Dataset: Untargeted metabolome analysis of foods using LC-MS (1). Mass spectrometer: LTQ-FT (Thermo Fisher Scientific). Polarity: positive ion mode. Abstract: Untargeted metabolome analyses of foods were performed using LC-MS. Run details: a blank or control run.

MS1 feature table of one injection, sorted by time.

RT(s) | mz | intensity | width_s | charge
4339 | 690.559 | 4.3e3 | 28 | -
4339 | 764.421 | 2.7e3 | 20 | -
4339 | 424.965 | 2.6e3 | 20 | -
4339 | 844.081 | 2.3e3 | 16 | -
4341 | 512.272 | 3.1e3 | 26 | -
4341 | 392.287 | 2.8e3 | 10 | -
4341 | 325.210 | 2.4e3 | 26 | -
4343 | 480.169 | 2.7e3 | 113 | -
4345 | 359.261 | 5.3e3 | 20 | -
4345 | 373.240 | 4.3e3 | 28 | -
4345 | 432.238 | 4.2e3 | 8 | -
4347 | 360.238 | 3.2e3 | 40 | -
4347 | 1381.098 | 2.7e3 | 12 | -
4347 | 552.464 | 2.6e3 | 22 | -
4349 | 355.230 | 4.4e3 | 18 | -
4351 | 613.862 | 3.7e3 | 8 | -
4351 | 369.224 | 2.4e3 | 28 | -
4353 | 750.983 | 2.2e3 | 17 | -
4357 | 359.260 | 5.1e3 | 22 | -
4357 | 311.221 | 4.6e3 | 39 | -
4357 | 297.242 | 3.7e3 | 32 | -
4357 | 345.282 | 2.2e3 | 18 | -
4359 | 376.287 | 3.7e3 | 24 | -
4359 | 638.062 | 2.4e3 | 21 | -
4362 | 440.267 | 4.0e3 | 26 | -
4362 | 357.245 | 2.7e3 | 14 | -
4362 | 198.185 | 2.4e3 | 14 | -
4362 | 396.259 | 2.2e3 | 8 | -
4364 | 318.191 | 2.3e3 | 12 | -
4365 | 327.271 | 4.3e3 | 44 | -
4365 | 360.274 | 2.7e3 | 18 | -
4365 | 394.298 | 2.7e3 | 22 | -
4365 | 409.280 | 2.4e3 | 12 | -
4365 | 387.180 | 2.3e3 | 12 | -
4367 | 373.240 | 5.2e3 | 16 | -
4367 | 390.267 | 3.8e3 | 22 | -
4367 | 378.285 | 3.2e3 | 30 | -
4369 | 325.210 | 2.2e3 | 16 | -
4371 | 371.224 | 2.2e3 | 18 | -
4375 | 394.601 | 2.5e3 | 11 | -
4377 | 747.863 | 5.7e3 | 11 | -
4377 | 359.261 | 3.8e3 | 11 | -
4409 | 359.261 | 5.5e3 | 23 | -
4409 | 502.220 | 4.2e3 | 22 | -
4409 | 424.944 | 3.9e3 | 12 | -
4413 | 426.287 | 3.4e3 | 15 | -
4416 | 311.221 | 5.6e3 | 8 | -
4418 | 378.284 | 2.3e3 | 10 | -
4420 | 520.336 | 3.2e3 | 257 | -
4420 | 227.983 | 2.8e3 | 12 | -
4420 | 390.265 | 2.2e3 | 18 | -
4420 | 198.185 | 2.2e3 | 18 | -
4424 | 376.287 | 3.2e3 | 22 | -
4424 | 329.232 | 3.1e3 | 14 | -
4426 | 249.206 | 3.8e3 | 67 | -
4426 | 355.229 | 2.9e3 | 24 | -
4428 | 327.271 | 5.3e3 | 16 | -
4428 | 373.240 | 5.2e3 | 22 | -
4428 | 552.438 | 2.9e3 | 16 | -
4430 | 359.261 | 4.8e3 | 10 | -
4430 | 440.266 | 3.4e3 | 8 | -
4430 | 1381.034 | 3.1e3 | 20 | -
4430 | 422.292 | 2.5e3 | 22 | -
4430 | 387.179 | 2.4e3 | 14 | -
4432 | 360.274 | 3.1e3 | 32 | -
4432 | 297.240 | 2.2e3 | 26 | -
4434 | 506.167 | 3.2e3 | 12 | -
4434 | 394.608 | 2.3e3 | 12 | -
4434 | 374.290 | 2.2e3 | 10 | -
4434 | 450.222 | 2.1e3 | 28 | -
4436 | 357.245 | 4.5e3 | 16 | -
4438 | 327.271 | 4.5e3 | 10 | -
4438 | 355.229 | 4.0e3 | 16 | -
4438 | 295.227 | 2.9e3 | 22 | -
4438 | 283.262 | 2.3e3 | 16 | -
4440 | 440.267 | 3.2e3 | 18 | -
4440 | 369.224 | 2.4e3 | 18 | -
4442 | 297.242 | 4.0e3 | 36 | -
4442 | 613.826 | 3.6e3 | 22 | -
4442 | 345.281 | 2.4e3 | 38 | -
4444 | 426.288 | 5.1e3 | 24 | -
4444 | 378.248 | 4.0e3 | 42 | -
4444 | 422.256 | 2.8e3 | 22 | -
4444 | 266.232 | 2.5e3 | 46 | -
4446 | 394.603 | 3.2e3 | 42 | -
4446 | 365.272 | 2.3e3 | 16 | -
4450 | 327.271 | 4.9e3 | 18 | -
4450 | 613.791 | 4.1e3 | 10 | -
4450 | 789.158 | 2.8e3 | 12 | -
4450 | 392.287 | 2.7e3 | 18 | -
4450 | 313.237 | 2.2e3 | 30 | -
4450 | 387.219 | 2.1e3 | 18 | -
4454 | 311.221 | 5.6e3 | 42 | -
4454 | 357.245 | 3.7e3 | 24 | -
4454 | 376.288 | 3.7e3 | 54 | -
4454 | 378.285 | 3.7e3 | 40 | -
4454 | 613.800 | 3.1e3 | 22 | -
4454 | 360.238 | 3.1e3 | 18 | -
4456 | 394.298 | 2.4e3 | 48 | -
4456 | 422.256 | 2.3e3 | 10 | -
